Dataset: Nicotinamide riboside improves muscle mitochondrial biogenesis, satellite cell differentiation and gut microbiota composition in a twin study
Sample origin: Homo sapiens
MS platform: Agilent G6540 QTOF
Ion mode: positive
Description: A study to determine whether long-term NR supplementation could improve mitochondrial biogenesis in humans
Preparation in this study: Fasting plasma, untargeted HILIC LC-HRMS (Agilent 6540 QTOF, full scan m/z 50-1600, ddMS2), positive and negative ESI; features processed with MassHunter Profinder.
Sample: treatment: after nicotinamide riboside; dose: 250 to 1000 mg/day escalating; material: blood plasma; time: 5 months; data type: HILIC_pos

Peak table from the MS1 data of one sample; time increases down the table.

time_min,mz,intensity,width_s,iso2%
5.31,80.948,1.3e3,31,-
5.31,237.169,8.2e2,26,-
5.31,370.083,5.8e2,3,-
5.31,450.321,5.4e2,27,-
5.31,378.324,5.1e2,16,-
5.31,315.087,4.8e2,11,-
5.32,151.096,2.1e3,45,-
5.32,424.363,1.4e3,48,-
5.32,483.408,9.4e2,31,-
5.32,336.310,6.1e2,14,-
5.32,334.140,4.9e2,4,-
5.32,557.447,3.8e2,7,-
5.32,134.967,3.7e2,22,-
5.33,147.045,9.6e2,2,-
5.33,224.095,6.2e2,10,-
5.33,446.133,6.1e2,7,-
5.33,360.126,6.0e2,12,-
5.33,209.137,5.2e2,9,-
5.33,157.170,3.8e2,15,-
5.34,123.044,1.7e3,3,-
5.34,119.049,1.1e3,3,-
5.34,599.235,9.3e2,4,-
5.34,196.144,6.0e2,6,-
5.34,128.082,5.4e2,12,-
5.34,195.184,4.5e2,5,-
5.35,416.146,1.2e3,16,-
5.35,79.990,6.6e2,7,-
5.35,415.054,6.2e2,3,-
5.35,89.069,3.9e2,4,-
5.35,409.373,3.8e2,10,-
5.35,237.232,3.7e2,20,-
5.36,406.328,1.2e3,11,-
5.36,386.124,9.9e2,16,-
5.36,221.096,8.2e2,2,-
5.36,295.212,7.9e2,24,-
5.36,686.444,5.5e2,4,-
5.36,457.159,5.0e2,13,-
5.36,311.312,4.0e2,4,-
5.36,528.199,3.8e2,10,-
5.36,182.985,3.8e2,13,-
5.37,359.124,2.1e3,18,-
5.37,150.112,8.3e2,5,-
5.37,225.129,6.4e2,16,-
5.37,211.070,4.7e2,4,-
5.38,276.144,1.2e3,4,-
5.38,431.162,7.8e2,16,-
5.38,198.159,5.2e2,6,-
5.38,497.423,4.5e2,18,-
5.38,319.226,3.9e2,10,-
5.38,157.134,3.8e2,9,-
5.39,413.266,1.8e3,21,-
5.39,221.026,1.5e3,13,-
5.39,109.076,6.4e2,6,-
5.39,330.097,6.3e2,11,-
5.39,156.113,4.2e2,7,-
5.40,199.103,8.0e2,2,-
5.40,388.353,5.3e2,11,-
5.40,407.073,5.2e2,12,-
5.40,362.330,5.0e2,11,-
5.41,180.087,1.6e3,8,-
5.41,685.435,1.0e3,20,-
5.41,143.082,7.4e2,4,-
5.41,472.171,6.9e2,14,-
5.41,265.116,6.2e2,18,-
5.41,407.080,4.9e2,8,-
5.41,141.068,4.8e2,6,-
5.42,222.112,1.1e3,28,-
5.42,148.096,5.7e2,9,-
5.42,414.270,5.3e2,16,-
5.42,469.393,4.9e2,7,-
5.42,432.162,4.1e2,13,-
5.43,114.055,6.9e2,10,-
5.43,158.093,4.6e2,7,-
5.43,189.086,4.4e2,14,-
5.43,361.122,4.1e2,7,-
5.44,105.042,1.3e3,19,-
5.44,226.159,9.6e2,17,-
5.44,241.130,9.3e2,2,-
5.44,376.300,8.3e2,10,-
5.44,572.237,4.1e2,8,-
5.44,557.443,3.9e2,9,-
5.45,367.143,8.8e2,6,-
5.45,244.078,6.5e2,11,-
5.45,196.126,4.9e2,20,-
5.46,140.069,1.6e3,15,-
5.46,188.104,1.2e3,3,-
5.46,425.366,4.9e2,10,-
5.46,358.308,4.8e2,8,-
5.46,403.149,4.3e2,15,-
5.46,163.060,4.1e2,10,-
5.46,474.188,4.0e2,18,-
5.47,220.031,1.4e3,12,-
5.47,334.136,8.0e2,6,-
5.47,272.234,7.1e2,5,-
5.47,90.935,5.4e2,6,-
5.48,212.145,8.3e2,24,-
5.48,210.158,5.6e2,9,-
5.48,223.154,5.4e2,10,-
5.48,152.072,4.8e2,8,-
5.48,333.299,4.0e2,12,-
5.48,217.108,3.9e2,6,-
5.49,127.086,4.3e2,19,-
5.50,145.098,8.5e2,6,-
5.50,265.023,7.8e2,8,-
5.50,171.186,5.1e2,7,-
5.51,195.076,1.4e3,4,-
5.52,391.102,1.8e3,13,-
5.52,413.083,1.2e3,5,-
5.52,384.345,5.1e2,9,-
5.53,501.199,1.7e3,18,-
5.53,330.099,5.3e2,6,-
5.53,546.489,5.2e2,17,-
5.54,161.093,9.0e2,3,-
5.54,156.948,4.1e2,3,-
5.55,173.129,9.5e2,3,-
5.55,288.088,7.5e2,2,-
5.55,111.055,4.6e2,11,-
5.55,212.175,4.5e2,9,-
5.55,559.517,4.2e2,6,-
5.56,658.510,4.9e2,16,-
5.56,409.370,4.8e2,9,-
5.56,644.494,4.7e2,50,-
5.57,187.057,5.7e2,6,-
5.58,143.082,2.0e3,3,-
5.58,572.232,3.8e2,4,-
5.59,148.004,1.4e3,4,-
5.59,441.997,1.4e3,3,-
5.59,463.979,1.1e3,3,-
5.59,143.049,9.8e2,2,-
5.59,567.010,9.7e2,2,-
5.60,316.983,1.6e3,4,-
5.60,295.000,1.6e3,3,-
5.60,278.125,1.3e3,2,-
5.60,212.105,1.2e3,2,-
5.60,453.398,5.4e2,4,-
5.61,311.316,4.8e2,9,-
5.61,203.103,4.7e2,4,-
5.61,537.530,4.6e2,4,-
5.62,198.160,7.2e2,13,-
5.62,122.054,5.8e2,13,-
5.62,157.132,4.9e2,13,-
5.62,210.163,4.8e2,7,-
5.63,383.394,7.0e2,6,-
5.63,707.490,4.5e2,13,-
5.64,174.127,3.9e2,6,-
5.64,134.966,3.8e2,11,-
5.66,173.079,1.3e3,3,-
5.66,158.965,1.2e3,4,-
5.66,105.041,1.1e3,3,-
5.66,450.315,5.9e2,5,-
5.66,125.032,4.4e2,4,-
5.67,90.976,1.9e3,2,-
5.67,199.128,1.8e3,5,-
5.67,362.927,1.6e3,2,-
5.67,294.939,1.3e3,3,-
5.67,216.923,1.2e3,2,-
5.67,360.324,1.1e3,3,-
5.67,140.068,9.4e2,4,-
5.67,414.269,5.8e2,6,-
5.68,217.155,1.3e3,2,-
5.68,556.442,1.1e3,21,-
5.68,243.287,6.0e2,18,-
5.68,203.062,4.4e2,15,-
5.69,380.337,1.1e3,99,-
5.69,189.124,8.8e2,2,-
5.69,453.393,5.8e2,11,-
5.69,127.050,4.8e2,4,-
5.69,277.090,4.7e2,2,-
5.70,364.342,9.9e2,20,-
5.70,784.527,6.5e2,7,-
5.70,501.198,5.5e2,3,-
5.70,148.097,5.3e2,4,-
5.70,272.231,5.0e2,5,-
5.70,133.982,4.2e2,2,-
5.70,924.016,4.2e2,31,-
5.71,56.049,1.3e3,7,-
5.71,244.192,6.2e2,11,-
5.71,325.201,3.8e2,4,-
5.72,364.338,7.1e2,6,-
5.72,571.460,6.5e2,44,-
5.72,210.161,4.7e2,4,-
5.73,168.123,9.3e2,16,-
5.73,537.535,9.0e2,13,-
5.73,322.287,5.5e2,12,-
5.73,145.076,5.1e2,26,-
5.73,436.336,4.7e2,5,-
5.73,90.935,4.3e2,9,-
5.73,785.531,4.1e2,4,-
5.73,435.318,4.0e2,4,-
5.74,203.103,6.7e2,5,-
5.74,57.033,6.6e2,3,-
5.74,237.170,5.9e2,14,-
5.74,134.966,5.0e2,4,-
5.75,316.323,6.5e2,7,-
5.75,285.299,5.7e2,7,-
5.75,308.297,5.4e2,3,-
5.75,266.223,5.1e2,5,-
5.75,114.055,5.0e2,4,-
5.75,214.178,4.2e2,6,-
5.75,425.365,3.9e2,13,-
5.77,195.185,4.5e2,18,-
5.77,378.325,4.5e2,4,-
5.77,453.400,4.1e2,8,-
5.78,136.048,1.6e3,3,-
5.78,124.039,5.3e2,7,-
5.78,251.186,5.0e2,9,-
5.79,284.295,1.5e3,38,-
5.79,159.114,1.2e3,4,-
5.79,114.066,8.3e2,4,-
5.79,150.114,7.4e2,7,-
5.79,336.313,5.8e2,28,-
5.79,262.037,5.7e2,3,-
5.79,336.327,4.5e2,5,-
5.80,237.172,8.1e2,3,-
5.80,383.398,6.8e2,10,-
5.80,149.023,4.4e2,16,-
5.82,237.232,5.0e2,16,-
5.82,146.081,4.5e2,14,-
5.83,189.087,4.9e2,5,-
5.83,628.502,4.8e2,11,-
5.84,226.160,8.3e2,10,-
5.84,312.325,5.9e2,27,-
5.84,162.076,4.3e2,7,-
5.84,325.200,4.1e2,10,-
5.84,358.368,3.7e2,13,-
5.85,86.060,1.5e3,2,-
5.85,427.389,9.5e2,2,-
5.85,180.087,8.9e2,10,-
5.85,138.058,8.4e2,4,-
5.85,114.055,7.9e2,3,-
5.85,394.165,7.4e2,4,-
5.85,212.173,6.9e2,4,-
5.85,155.083,6.2e2,5,-
5.85,752.501,4.9e2,2,-
5.85,134.966,4.5e2,9,-
5.85,309.227,4.4e2,15,-
5.86,157.170,1.6e3,34,-
5.86,161.092,8.3e2,2,-
5.86,184.144,7.8e2,7,-
5.86,182.985,7.6e2,4,-
5.86,276.195,6.3e2,7,-
5.86,312.361,5.2e2,26,-
5.86,702.534,4.4e2,5,-
5.86,229.198,4.0e2,14,-
5.87,428.385,6.3e2,7,-
5.87,210.157,6.3e2,7,-
5.87,272.234,4.7e2,6,-
5.87,615.486,4.1e2,20,-
5.88,408.368,1.4e3,40,-
5.88,244.190,7.0e2,12,-
5.88,224.176,4.6e2,4,-
5.89,663.453,1.2e3,35,-
5.89,212.144,8.3e2,19,-
5.90,198.088,1.4e3,2,-
5.90,565.566,5.7e2,34,-
5.90,317.053,5.6e2,5,-
5.90,538.536,5.1e2,15,-
5.90,257.224,4.5e2,6,-
5.91,513.418,5.2e2,27,-
5.92,247.093,1.1e3,2,-
5.92,223.154,4.9e2,19,-
5.92,557.442,4.7e2,13,-
5.92,167.013,4.4e2,15,-
5.93,239.151,7.8e2,7,-
5.93,213.195,4.8e2,5,-
5.93,176.105,3.8e2,10,-
5.94,146.082,6.5e2,8,-
5.94,469.392,4.3e2,32,-
5.94,171.148,4.0e2,10,-
5.95,147.113,1.6e3,7,-
5.95,148.096,6.0e2,5,-
5.95,237.169,5.7e2,15,-
5.95,261.145,5.5e2,4,-
5.96,226.157,6.6e2,4,-
5.96,428.382,5.1e2,12,-
5.96,628.496,4.3e2,12,-
5.97,311.313,5.4e2,16,-
5.97,242.223,4.2e2,10,-
5.97,111.056,4.0e2,4,-
5.98,203.064,5.4e2,16,-
5.98,189.086,5.3e2,9,-
5.99,164.029,1.6e3,3,-
5.99,171.076,9.7e2,5,-
5.99,239.148,5.6e2,14,-
5.99,130.064,5.4e2,2,-
5.99,243.287,5.0e2,19,-
5.99,114.066,4.8e2,6,-
5.99,138.058,4.8e2,4,-
5.99,378.323,4.6e2,28,-
5.99,266.223,4.5e2,9,-
5.99,572.232,3.9e2,18,-
6.00,384.347,9.2e2,34,-
6.00,227.172,8.4e2,9,-
6.00,226.180,5.8e2,11,-
6.00,162.075,5.6e2,4,-
6.00,128.080,5.0e2,10,-
6.00,780.635,4.2e2,13,-
6.00,256.174,3.8e2,4,-
6.01,308.295,7.8e2,16,-
6.01,658.509,6.6e2,19,-
6.01,295.210,4.4e2,11,-
6.01,282.279,4.4e2,19,-
6.02,203.113,1.3e3,4,-
6.02,112.075,8.1e2,5,-
6.02,497.424,4.8e2,16,-
6.03,197.089,7.5e2,4,-
6.03,312.362,6.1e2,4,-
6.03,174.125,4.3e2,14,-
6.04,279.158,4.3e2,3,-
6.04,162.125,4.1e2,3,-
6.04,209.137,3.8e2,6,-
6.05,184.072,1.1e3,6,-
6.05,483.408,9.5e2,24,-
6.05,413.264,7.1e2,12,-
6.05,435.320,6.9e2,15,-
6.05,141.066,5.6e2,19,-
6.05,145.076,4.7e2,14,-
6.05,112.039,4.4e2,9,-
6.05,165.110,3.8e2,2,-
6.07,216.968,4.9e2,8,-
6.08,199.128,8.0e2,16,-
6.08,237.229,7.6e2,2,-
6.08,409.370,5.7e2,31,-
6.08,708.505,4.3e2,24,-
6.09,416.146,5.7e2,9,-
6.09,141.959,5.0e2,6,-
6.09,262.129,3.8e2,4,-
6.10,193.142,1.0e3,7,-
6.10,584.472,7.7e2,15,-
6.10,176.102,4.2e2,5,-
6.11,198.160,9.4e2,15,-
6.11,180.087,8.5e2,16,-
6.11,251.185,7.2e2,4,-
6.11,707.491,5.8e2,26,-
6.11,203.109,4.8e2,5,-
6.11,628.498,4.3e2,4,-
6.11,237.233,3.8e2,6,-
6.12,367.151,1.0e3,2,-
6.12,139.049,6.1e2,8,-
6.12,145.985,5.6e2,23,-
6.12,216.970,5.0e2,3,-
6.13,125.107,1.7e3,33,-
6.13,212.146,7.4e2,11,-
6.13,226.159,6.2e2,14,-
6.13,340.353,4.3e2,7,-
6.14,312.363,4.1e2,10,-
6.14,195.186,4.0e2,11,-
6.15,152.037,8.8e2,4,-
6.15,708.510,4.6e2,5,-
6.15,702.534,4.2e2,16,-
6.15,114.090,4.0e2,10,-
6.15,363.310,3.8e2,3,-
6.16,436.340,8.2e2,12,-
6.16,136.112,7.1e2,18,-
6.16,377.326,5.9e2,26,-
6.16,425.366,4.4e2,26,-
6.16,513.418,4.3e2,25,-
6.17,708.500,5.4e2,8,-
6.17,105.041,4.9e2,6,-
6.17,365.344,4.1e2,15,-
6.18,288.290,1.5e3,32,-
6.18,538.538,4.1e2,20,-
6.19,428.336,6.6e2,18,-
6.19,155.082,6.1e2,2,-
6.19,272.234,5.9e2,7,-
6.19,497.419,4.5e2,3,-
6.20,310.311,1.7e3,79,-
6.20,300.202,3.8e2,5,-
6.21,223.988,8.9e2,13,-
6.21,924.015,6.1e2,20,-
6.21,285.298,4.6e2,13,-
6.21,398.375,4.4e2,7,-
6.21,229.197,4.3e2,20,-
6.22,336.319,7.3e2,12,-
6.23,497.424,4.2e2,4,-
6.23,133.077,3.9e2,14,-
6.25,439.382,6.9e2,6,-
6.25,125.986,5.4e2,4,-
6.25,428.382,3.9e2,3,-
6.26,339.345,1.6e3,11,-
6.26,122.054,9.5e2,13,-
6.26,162.075,6.5e2,4,-
6.26,103.050,4.3e2,6,-
6.26,282.278,4.1e2,7,-
6.26,557.445,3.9e2,18,-
6.27,541.448,4.3e2,11,-
6.29,196.144,7.2e2,9,-
6.30,184.144,2.0e3,6,-
6.30,151.047,6.9e2,3,-
6.30,578.100,5.7e2,2,-
6.30,643.272,5.5e2,4,-
6.30,312.358,4.4e2,10,-
6.31,478.036,2.0e3,4,-
6.31,159.150,1.9e3,2,-
6.31,492.125,1.8e3,2,-
6.31,152.031,1.5e3,2,-
6.31,369.046,1.3e3,4,-
6.31,514.108,1.3e3,3,-
6.31,346.057,1.3e3,3,-
6.31,809.523,1.1e3,4,-
